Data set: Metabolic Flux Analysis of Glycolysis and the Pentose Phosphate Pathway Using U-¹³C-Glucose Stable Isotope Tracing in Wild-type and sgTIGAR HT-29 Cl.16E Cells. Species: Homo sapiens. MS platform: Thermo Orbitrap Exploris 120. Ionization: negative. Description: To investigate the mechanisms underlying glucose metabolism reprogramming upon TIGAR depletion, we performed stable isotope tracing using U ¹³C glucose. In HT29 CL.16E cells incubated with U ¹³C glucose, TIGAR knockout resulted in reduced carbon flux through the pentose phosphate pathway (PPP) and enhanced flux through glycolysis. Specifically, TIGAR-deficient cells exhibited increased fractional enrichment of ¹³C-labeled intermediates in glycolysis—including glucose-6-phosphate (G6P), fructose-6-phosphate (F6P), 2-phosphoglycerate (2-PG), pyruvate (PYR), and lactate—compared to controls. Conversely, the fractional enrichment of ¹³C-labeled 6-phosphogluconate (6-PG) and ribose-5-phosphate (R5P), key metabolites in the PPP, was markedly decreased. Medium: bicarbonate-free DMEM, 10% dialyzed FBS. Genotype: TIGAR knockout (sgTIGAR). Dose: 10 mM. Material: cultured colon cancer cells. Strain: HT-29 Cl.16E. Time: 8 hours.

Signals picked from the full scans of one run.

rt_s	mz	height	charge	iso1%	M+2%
394	586.9339	2.0e5	-	-	-
394	397.9201	9.1e5	1	15	-
394	217.0030	8.3e5	-	-	-
394	486.9748	6.0e5	-	-	-
394	255.9751	2.8e5	-	-	-
395	117.0194	1.6e6	1	4	-
395	78.9590	1.4e6	-	-	-
395	564.9518	9.8e5	1	29	-
395	571.9763	8.7e5	-	-	-
395	73.0295	7.3e5	-	-	-
395	511.9667	7.2e5	-	-	-
395	572.9790	5.9e5	-	-	-
395	411.0217	4.9e5	-	-	-
395	499.9661	2.7e5	2	76	-
395	498.9627	2.2e5	2	100	-
395	496.4543	2.1e5	2	80	-
395	410.0184	9.0e5	-	-	-
395	254.4701	8.7e5	2	36	-
395	415.9307	5.4e5	-	-	-
395	175.0247	4.8e5	-	-	-
395	255.4733	4.3e5	-	-	-
395	591.9506	3.4e5	-	-	-
395	570.9715	8.7e5	-	-	-
395	392.9034	2.8e5	-	-	-
395	509.9480	2.2e5	-	-	-
395	179.0292	2.2e5	-	-	-
395	112.0234	2.0e5	-	-	-
395	402.9949	1.0e6	-	-	-
395	177.0225	6.6e5	-	-	-
395	178.0259	5.0e5	-	-	-
395	251.9617	4.2e5	-	-	-
395	202.0263	2.1e5	-	-	-
396	87.0087	9.7e5	-	-	-
396	78.9591	1.1e6	-	-	-
396	92.0345	2.0e5	-	-	-
396	175.0248	1.2e6	-	-	-
396	554.1233	3.9e5	1	22	-
396	130.0227	3.5e5	-	-	-
396	89.0154	3.5e5	-	-	-
396	561.0473	3.1e5	-	-	-
396	556.1299	2.5e5	-	-	-
397	175.0159	1.5e6	-	-	-
397	133.0143	1.1e6	-	-	-
397	87.0087	1.1e6	-	-	-
397	157.0143	9.5e5	-	-	-
397	177.0225	6.9e5	-	-	-
397	131.0261	4.9e5	-	-	-
397	132.0294	4.1e5	-	-	-
397	561.5495	4.0e5	2	98	-
397	133.0328	3.2e5	-	-	-
397	88.0395	2.8e5	-	-	-
397	571.5364	1.9e5	-	-	-
397	558.0376	2.3e5	-	-	-
397	309.0821	6.7e5	2	54	-
397	562.5521	4.1e5	2	65	-
397	619.1588	2.7e5	-	-	-
397	130.0420	2.2e5	-	-	-
397	277.1056	2.1e5	-	-	-
397	88.0121	7.6e5	-	-	-
397	276.1022	5.7e5	-	-	-
397	89.0154	4.5e5	-	-	-
397	90.0188	4.2e5	-	-	-
397	133.0053	3.4e5	-	-	-
397	135.0121	1.8e5	-	-	-
398	274.0956	1.8e6	1	28	-
398	202.0788	1.8e6	-	-	-
398	133.0143	1.3e6	-	-	-
398	173.0091	1.0e6	1	14	-
398	254.0783	9.6e5	1	18	-
398	128.0353	9.6e5	-	-	-
398	308.0834	9.0e5	1	29	13
398	177.0225	7.8e5	-	-	-
398	296.0634	7.4e5	2	34	-
398	86.0328	5.8e5	-	-	-
398	85.0295	4.7e5	-	-	-
398	176.0192	3.8e5	-	-	-
398	651.1077	3.5e5	-	-	-
398	130.9986	3.5e5	-	-	-
398	298.0701	2.9e5	-	-	-
398	235.9736	2.8e5	-	-	-
398	87.0362	2.4e5	-	-	-
398	158.9391	2.0e5	-	-	-
398	307.0702	1.6e6	2	24	-
398	203.0866	1.1e6	-	-	-
398	308.0734	9.7e5	-	-	-
398	340.0553	9.3e5	1	25	-
398	143.0462	8.3e5	-	-	-
398	201.0710	6.6e5	-	-	-
398	178.0259	6.2e5	-	-	-
398	297.0668	5.1e5	2	41	-
398	560.5461	4.7e5	-	-	-
398	309.0769	4.5e5	2	61	-
398	310.0901	3.8e5	-	-	-
398	342.0621	3.7e5	-	-	-
398	210.0884	2.6e5	-	-	-
398	134.0361	2.4e5	-	-	-
398	482.1021	2.3e5	1	34	-
398	298.5718	2.0e5	-	-	-
398	286.0504	2.0e5	-	-	-
398	89.0429	1.9e5	-	-	-
398	572.5397	1.8e5	-	-	-
398	326.0429	1.8e5	-	-	-
398	637.1408	1.2e6	-	-	-
398	316.0596	4.1e5	-	-	-
398	317.0630	3.1e5	-	-	-
398	179.0462	2.9e5	-	-	-
398	621.1649	2.1e5	-	-	-
398	318.0663	2.0e5	-	-	-
398	288.0661	2.0e5	-	-	-
398	559.0403	1.9e5	-	-	-
398	649.1011	3.8e5	-	-	-
398	256.0850	3.6e5	-	-	-
398	203.0822	2.8e5	-	-	-
398	311.0934	2.2e5	-	-	-
399	175.0159	1.5e6	-	-	-
399	129.0194	4.7e5	-	-	-
399	639.1480	4.7e5	1	63	-
399	89.0244	3.4e5	-	-	-
399	93.0207	1.8e5	-	-	-
399	638.1440	6.6e5	-	-	-
399	95.0251	2.1e5	-	-	-
399	308.5750	3.7e5	-	-	-
399	198.0407	2.4e5	-	-	-
400	636.1372	1.1e6	-	-	-
400	334.0263	3.0e5	-	-	-
400	116.0256	1.8e6	-	-	-
400	281.0375	9.6e5	-	-	-
400	133.0143	1.1e6	-	-	-
400	634.1301	9.5e5	-	-	-
400	361.9962	3.0e5	-	-	-
400	667.0644	1.3e6	1	32	53
400	141.0170	1.2e6	-	-	-
400	168.9894	5.5e5	-	-	-
400	333.0286	5.5e5	2	27	-
400	671.0800	4.5e5	1	53	-
400	334.0319	3.6e5	2	47	-
400	671.0635	3.2e5	-	-	-
400	335.0354	2.2e5	2	68	-
400	335.0296	2.0e5	-	-	-
400	673.0872	2.0e5	1	64	59
401	689.0462	2.0e5	-	-	-
401	655.1086	1.1e6	1	32	-
401	657.1161	6.5e5	1	42	49
401	448.0373	5.7e5	1	39	-
401	679.0975	2.9e5	-	-	-
402	447.0339	7.6e5	-	-	-
402	677.0903	5.1e5	1	31	-
402	442.0171	4.8e5	-	-	-
402	189.0404	2.8e5	-	-	-
403	133.0143	1.4e6	-	-	-
403	78.9591	6.7e5	-	-	-
403	136.0243	7.3e5	-	-	-
403	135.0210	6.5e5	-	-	-
403	189.0405	5.7e5	1	8	-
404	134.8947	3.9e5	-	-	-
404	143.9915	2.9e5	-	-	-
405	141.0170	1.8e6	-	-	-
405	146.9660	8.9e5	-	-	-
405	272.8832	3.3e5	-	-	-
405	195.9058	3.4e5	-	-	-
406	197.0398	3.2e5	-	-	-
406	115.0037	4.9e5	-	-	-
406	112.0122	1.2e6	-	-	-
407	452.0825	7.2e5	1	17	-
407	78.9590	4.5e5	-	-	-
407	133.0143	1.3e6	-	-	-
407	168.9894	5.2e5	-	-	-
407	637.0379	2.0e5	-	-	-
407	115.0222	1.4e6	-	-	-
407	114.0189	1.4e6	-	-	-
407	295.9844	5.3e5	-	-	-
407	87.0087	4.2e5	-	-	-
407	290.9677	2.6e5	-	-	-
407	88.0121	2.3e5	-	-	-
407	88.9880	2.2e5	-	-	-
408	297.0002	5.7e5	1	21	-
408	173.0092	4.7e5	1	15	-
408	177.0225	2.7e5	-	-	-
408	129.0194	2.2e5	-	-	-
408	317.9664	2.1e5	-	-	-
408	85.0295	2.0e5	-	-	-
408	612.0459	1.5e6	1	30	-
408	607.0292	1.4e6	1	15	6
408	579.0271	1.2e6	1	16	6
408	402.9949	1.1e6	1	10	-
408	116.0256	8.2e5	-	-	-
408	589.0607	7.9e5	-	-	-
408	584.0439	5.4e5	-	-	-
408	636.0346	4.1e5	-	-	-
408	601.0090	2.8e5	1	19	-
408	299.0069	2.7e5	-	-	-
408	178.0259	2.6e5	-	-	-
408	118.0412	2.6e5	-	-	-
408	620.5285	2.1e5	2	51	-
408	197.0398	1.5e6	1	4	-
408	114.0189	1.4e6	-	-	-
408	408.0117	1.0e6	1	29	-
408	175.0159	6.3e5	-	-	-
408	202.0788	6.0e5	1	14	-
408	614.0525	5.9e5	1	50	-
